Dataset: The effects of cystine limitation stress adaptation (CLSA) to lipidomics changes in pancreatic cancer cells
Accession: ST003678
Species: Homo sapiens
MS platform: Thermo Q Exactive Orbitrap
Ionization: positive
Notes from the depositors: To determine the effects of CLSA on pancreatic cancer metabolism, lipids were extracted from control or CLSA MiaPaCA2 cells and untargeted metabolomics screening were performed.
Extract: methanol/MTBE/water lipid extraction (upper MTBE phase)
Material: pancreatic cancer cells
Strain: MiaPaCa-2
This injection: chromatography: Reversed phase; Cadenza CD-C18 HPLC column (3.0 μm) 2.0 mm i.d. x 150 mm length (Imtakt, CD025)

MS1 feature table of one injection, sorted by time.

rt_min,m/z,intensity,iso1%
16.86,248.1493,1.7e6,-
16.86,188.1281,6.9e5,-
16.86,159.1937,6.6e5,-
16.86,743.5414,6.4e5,-
16.86,330.2637,6.4e5,-
16.91,728.5222,4.0e6,45
16.91,462.3062,2.7e6,26
16.91,404.2642,1.8e6,-
16.91,166.1227,8.1e5,-
16.91,230.2115,7.4e5,-
16.91,419.2835,7.4e5,-
16.91,292.1755,6.8e5,-
16.91,419.3156,6.4e5,-
16.91,416.3006,6.1e5,-
16.97,752.5195,3.7e6,-
16.97,288.2170,1.4e6,-
16.97,167.1543,9.5e5,-
16.97,169.1699,9.1e5,-
16.97,422.2751,9.0e5,-
16.97,194.1540,7.5e5,-
17.00,834.5900,4.4e6,-
17.00,926.5749,3.7e6,53
17.00,814.5381,3.3e6,51
17.00,751.4789,1.8e6,-
17.00,738.5418,1.8e6,-
17.00,290.1598,1.7e6,-
17.00,260.1856,7.9e5,-
17.00,448.2541,3.8e5,-
17.04,712.4912,3.4e6,67
17.04,636.4597,3.0e6,-
17.04,900.5602,2.8e6,-
17.04,778.5347,2.7e6,52
17.04,857.6732,1.1e6,-
17.04,189.1367,1.1e6,-
17.04,436.2905,8.7e5,-
17.04,276.2168,5.5e5,-
17.04,184.2060,4.2e5,-
17.04,186.2171,4.2e5,-
17.04,182.1539,4.1e5,-
17.10,662.4756,3.2e6,42
17.10,672.5411,2.1e6,-
17.10,450.2700,7.9e5,-
17.10,490.3376,3.7e5,-
17.15,808.5140,4.2e6,64
17.15,764.5582,2.7e6,-
17.15,346.2587,1.5e6,-
17.15,806.5383,1.2e6,-
17.15,145.1780,8.8e5,-
17.15,464.3220,8.6e5,-
17.15,520.3483,8.5e5,-
17.15,316.2482,6.3e5,-
17.15,474.3065,5.4e5,-
17.15,432.2593,4.9e5,-
17.17,692.5223,4.9e6,-
17.17,746.5116,2.2e6,-
17.17,406.2800,2.1e6,-
17.17,388.2693,1.8e6,37
17.17,402.2850,1.7e6,-
17.17,809.5786,1.6e6,-
17.17,318.2275,1.4e6,-
17.17,476.3220,1.2e6,-
17.17,420.2959,1.0e6,-
17.17,332.2067,9.8e5,-
17.17,334.2225,8.8e5,-
17.17,752.4829,8.2e5,-
17.17,266.1598,7.9e5,-
17.17,316.2119,7.1e5,-
17.17,534.3275,6.1e5,-
17.17,235.1693,5.8e5,-
17.17,460.2907,5.5e5,-
17.17,314.2328,5.5e5,-
17.17,476.2858,5.4e5,-
17.17,244.2271,5.4e5,-
17.17,223.2169,4.9e5,-
17.17,168.1383,3.2e5,-
17.23,279.1591,1.7e6,-
17.23,448.2907,1.7e6,-
17.23,378.2488,1.2e6,-
17.23,828.5511,9.4e5,-
17.23,302.2326,8.5e5,-
17.23,816.6474,8.2e5,-
17.23,460.3270,7.3e5,-
17.23,386.2535,7.2e5,-
17.23,404.3007,6.4e5,-
17.23,356.2430,6.4e5,-
17.23,508.3119,5.4e5,-
17.23,364.2694,5.4e5,-
17.23,372.2381,5.4e5,-
17.23,342.2636,5.4e5,-
17.23,153.0910,5.3e5,-
17.23,289.1644,5.2e5,-
17.23,370.2583,4.2e5,-
17.28,172.2060,5.2e6,-
17.28,362.2537,2.1e6,-
17.28,698.5566,2.0e6,-
17.28,390.2851,1.8e6,-
17.28,350.2537,1.5e6,-
17.28,392.2643,1.5e6,-
17.28,708.5543,1.4e6,-
17.28,376.2694,1.4e6,-
17.28,330.2274,1.3e6,-
17.28,332.2431,1.0e6,-
17.28,478.3015,9.6e5,-
17.28,277.1799,8.8e5,-
17.28,408.2957,8.6e5,-
17.28,322.2223,7.7e5,-
17.28,416.2643,7.3e5,-
17.28,844.5852,7.2e5,-
17.28,536.3432,7.1e5,-
17.28,400.2694,7.0e5,-
17.28,406.2437,6.2e5,-
17.28,216.1958,6.2e5,-
17.28,171.1573,6.1e5,-
17.28,446.2750,3.7e5,-
17.28,450.3578,3.7e5,-
17.28,320.1703,3.5e5,-
17.28,464.3739,3.4e5,-
17.34,418.2800,3.3e6,-
17.34,738.5434,3.0e6,-
17.34,432.2957,1.7e6,-
17.34,420.2592,1.6e6,-
17.34,390.2487,1.5e6,-
17.34,360.2379,1.4e6,-
17.34,766.5299,1.4e6,-
17.34,776.5590,1.2e6,-
17.34,197.2013,1.1e6,-
17.34,374.2902,1.1e6,-
17.34,734.5701,9.3e5,-
17.34,492.3171,9.1e5,-
17.34,402.2486,8.8e5,-
17.34,188.1282,7.8e5,-
17.34,342.2274,6.6e5,-
17.34,434.2386,6.1e5,-
17.34,358.2223,6.0e5,-
17.34,328.2481,3.7e5,-
17.38,764.5587,2.9e6,60
17.38,790.5373,2.7e6,52
17.38,776.5223,2.1e6,50
17.38,824.5800,2.0e6,-
17.38,816.5903,1.8e6,34
17.38,804.5522,1.8e6,-
17.38,712.4678,1.0e6,-
17.38,242.2843,6.5e5,-
17.38,141.1386,6.4e5,-
17.38,344.2067,6.4e5,-
17.38,390.2126,3.6e5,-
17.43,790.5743,2.6e6,56
17.43,986.6684,1.7e6,-
17.43,436.2543,1.3e6,-
17.43,907.5304,1.3e6,-
17.43,886.5505,1.0e6,-
17.43,240.2321,7.5e5,-
17.43,364.1966,6.2e5,-
17.43,255.1592,5.4e5,-
17.48,725.3963,3.9e6,-
17.48,494.5661,3.4e6,-
17.48,688.5270,2.5e6,35
17.48,835.5318,1.3e6,-
17.48,625.5196,1.3e6,-
17.48,408.2230,1.2e6,-
17.48,452.2492,1.0e6,-
17.48,338.3417,9.3e5,-
17.48,376.1969,8.3e5,-
17.48,304.2485,7.1e5,-
17.48,447.3467,6.6e5,-
17.48,374.2175,6.4e5,-
17.48,909.6203,6.0e5,-
17.53,928.5909,4.2e6,55
17.53,420.3321,8.3e5,-
17.53,280.1755,7.6e5,-
17.53,218.1388,5.0e5,-
17.53,466.2646,4.9e5,-
17.57,594.4858,1.8e6,-
17.57,221.1172,1.3e6,-
17.57,272.1856,3.7e5,-
17.61,428.3081,4.7e6,-
17.64,766.5742,5.2e6,-
17.64,740.5587,5.0e6,49
17.64,836.5428,4.3e6,-
17.64,736.5853,3.5e6,-
17.69,722.5121,4.3e6,-
17.69,756.5195,3.9e6,-
17.69,810.5282,3.9e6,60
17.74,790.5379,3.3e6,-
17.74,714.5430,3.0e6,-
17.74,782.5350,2.2e6,-
17.74,748.5270,1.9e6,-
17.74,380.2282,1.2e6,-
17.74,703.5735,1.2e6,-
17.74,244.1544,6.4e5,-
17.74,230.1749,4.6e5,-
17.79,715.5747,2.1e6,-
17.83,738.5300,5.0e6,39
17.83,752.5582,2.0e6,-
17.88,828.5499,3.6e6,32
17.88,790.5743,2.6e6,46
17.88,201.6407,1.8e6,-
17.88,201.8917,5.5e5,-
17.92,804.5895,3.1e6,-
17.92,691.5457,2.8e6,-
17.92,715.5451,1.1e6,-
17.92,907.6895,1.1e6,-
17.92,141.1386,5.8e5,-
17.97,786.5273,3.8e6,47
17.97,676.5267,1.7e6,-
17.97,778.5374,1.4e6,-
17.97,420.3324,5.6e5,-
18.03,778.5742,5.4e6,41
18.03,859.6036,5.0e6,-
18.03,760.5119,4.1e6,-
18.03,742.5739,2.5e6,-
18.03,676.4917,1.8e6,-
18.03,390.2849,1.4e6,-
18.03,390.2487,1.3e6,-
18.03,434.2750,1.1e6,-
18.03,378.2485,9.8e5,-
18.03,142.1227,9.3e5,-
18.03,329.0051,8.0e5,-
18.03,494.2965,7.7e5,-
18.03,422.2752,6.9e5,-
18.03,464.3739,6.5e5,-
18.03,180.1384,5.9e5,-
18.03,492.4053,5.3e5,-
18.03,156.1747,5.2e5,-
18.03,194.1540,5.2e5,-
18.03,822.5925,5.2e5,-
18.03,240.2322,5.1e5,-
18.03,374.2181,4.3e5,-
18.03,199.1885,3.6e5,-
18.08,418.2799,2.9e6,21
18.08,406.2800,2.0e6,-
18.08,446.3112,1.8e6,-
18.08,362.2536,1.8e6,-
18.08,388.2693,1.5e6,-
18.08,376.2330,1.5e6,-
18.08,402.2850,1.5e6,-
18.08,374.2537,1.5e6,-
18.08,392.2642,1.4e6,-
18.08,360.2379,1.3e6,-
18.08,346.2587,1.3e6,-
18.08,348.2382,1.2e6,-
18.08,432.2957,1.2e6,-
18.08,346.2223,1.2e6,-
18.08,816.5537,1.2e6,77
18.08,420.2594,1.2e6,-
18.08,320.2067,1.2e6,-
18.08,295.2097,1.1e6,-
18.08,350.2535,9.9e5,-
18.08,476.3217,9.6e5,-
18.08,464.3221,9.3e5,-
18.08,420.2961,9.0e5,-
18.08,536.3434,8.9e5,-
18.08,304.2119,8.5e5,-
18.08,318.2275,8.4e5,-
18.08,358.2587,7.5e5,-
18.08,334.2223,7.3e5,-
18.08,183.1856,6.8e5,-
18.08,302.2326,6.8e5,-
18.08,213.2326,6.6e5,-
18.08,246.1700,6.4e5,-
18.08,188.1283,6.2e5,-
18.08,520.3484,6.1e5,-
18.08,215.1278,5.9e5,-
18.08,266.1598,5.6e5,-
18.08,159.1936,5.6e5,-
18.08,450.2701,5.1e5,-
18.08,404.3010,4.7e5,-
18.08,360.2745,4.2e5,-
18.08,330.2639,3.6e5,-
18.14,364.2328,1.6e6,-
18.14,376.2691,1.1e6,-
18.14,260.1492,9.1e5,-
18.14,400.2695,8.9e5,-
18.14,478.3016,8.2e5,-
18.14,167.1543,7.4e5,-
18.14,145.1780,7.2e5,-
18.14,209.2012,6.5e5,-
18.14,244.1907,6.3e5,-
18.14,723.5152,4.7e5,-
18.14,372.2747,4.7e5,-
18.19,306.1911,1.3e6,-
18.19,728.5574,1.1e6,-
18.19,846.5996,9.8e5,-
18.25,916.5916,3.2e6,-
18.25,830.5681,2.2e6,-
18.25,879.5773,2.1e6,-
18.25,818.6050,1.8e6,-
18.25,202.1444,1.4e6,-
18.28,754.5339,7.4e5,-
18.32,748.5270,1.9e6,-
18.32,702.5429,1.0e6,-
18.35,610.1839,4.4e6,-
18.35,690.5064,2.4e6,-
18.39,189.6406,1.0e6,-
18.42,1041.7041,2.1e6,-
18.44,722.5121,5.3e6,-
18.44,780.5895,2.4e6,-
18.47,816.5900,2.8e6,-
18.47,183.3876,7.4e5,-
18.49,183.1367,3.8e6,-
18.49,754.5361,2.0e6,-
18.52,733.1869,2.9e6,-
18.56,754.5746,4.3e6,56
18.56,860.6147,2.4e6,-
18.58,742.5730,3.1e6,-
18.62,184.0728,4.2e6,-
18.62,175.8919,2.2e6,-
18.65,930.6050,2.9e6,-
18.68,680.4804,2.8e6,28
18.68,196.1447,1.8e6,-
18.72,820.5818,3.0e6,-
18.72,928.5901,2.6e6,-
18.72,905.5952,1.7e6,-
18.79,189.6407,2.6e6,-
18.79,189.8916,7.5e5,-
18.82,860.6162,3.3e6,59
18.82,704.5555,2.0e6,31
18.82,859.6892,1.2e6,-
18.82,759.2313,9.3e5,-
18.87,770.5678,2.1e6,-
18.87,262.1649,1.4e6,-
18.87,234.1336,6.7e5,-
18.91,730.5725,3.9e6,-
18.91,661.5275,2.8e6,-
18.91,363.2528,2.4e6,-
18.94,155.1542,2.0e6,-
18.94,290.1598,1.5e6,-
18.94,156.1383,1.1e6,-
18.94,192.1382,1.0e6,-
18.94,304.1753,9.6e5,-
18.94,306.1911,6.2e5,-
18.94,274.1646,6.0e5,-
18.94,348.2016,4.1e5,-
18.99,170.1539,2.0e6,-
18.99,738.5424,1.7e6,-
18.99,712.5270,1.6e6,-
18.99,279.1590,1.6e6,-
18.99,232.1542,5.9e5,-
18.99,376.2330,4.7e5,-
19.05,524.5041,4.7e6,34
19.05,736.5850,3.5e6,-
19.05,144.1746,3.3e6,-
19.05,886.6318,3.0e6,62
19.05,172.2059,2.2e6,-
19.05,169.0859,1.2e6,-
19.05,169.1699,5.9e5,-
19.05,336.2015,5.2e5,-
19.09,848.6155,4.4e6,46
19.09,717.5901,2.7e6,-
19.09,362.2172,2.2e6,-
19.09,198.1853,1.6e6,-
19.09,863.5629,1.4e6,-
19.09,278.1598,1.2e6,-
19.09,436.2541,5.3e5,-
19.14,522.5972,4.8e6,-
19.14,778.5370,3.1e6,-
19.14,392.2276,1.3e6,-
19.14,693.5590,9.9e5,-
19.14,603.5340,5.5e5,-
19.14,452.2490,4.8e5,-
19.18,887.5647,3.5e6,-
19.18,322.1859,1.6e6,-
19.18,627.5349,1.5e6,-
19.18,380.2279,3.9e5,-
19.22,530.4780,4.8e6,-
19.22,930.6055,4.4e6,61
19.22,582.5091,3.9e6,-
19.22,556.4937,3.8e6,-
19.26,828.5597,3.2e6,-
19.26,864.6412,2.1e6,-
19.26,754.5372,1.6e6,-
19.30,186.6406,1.5e6,-
19.36,812.5440,3.6e6,56
19.36,577.5182,1.7e6,-
19.42,155.1542,2.0e6,-
19.42,217.1070,1.1e6,-
19.46,736.5129,3.8e6,36
19.46,767.5381,2.7e6,-
19.49,678.5068,5.4e6,37
19.49,608.5251,1.4e6,-
19.54,684.2031,4.7e6,67
19.54,179.6420,1.2e6,-
19.54,332.2428,3.4e5,-
19.56,781.5928,1.5e6,-
19.56,295.2098,1.1e6,-
19.56,141.1385,4.2e5,-
19.61,825.6484,1.7e6,-
19.61,746.5124,1.2e6,-
19.61,419.3155,4.7e5,-
19.64,700.5274,3.3e6,29
19.64,702.5880,3.0e6,-
19.64,793.5921,2.1e6,-
19.64,775.5945,1.0e6,-
19.64,376.2331,4.7e5,-
19.69,780.5524,4.1e6,-
19.69,144.1747,3.5e6,-
19.69,334.1859,2.6e6,-
19.69,378.2121,2.4e6,-
19.69,158.1903,2.3e6,-
19.69,198.1852,2.1e6,-
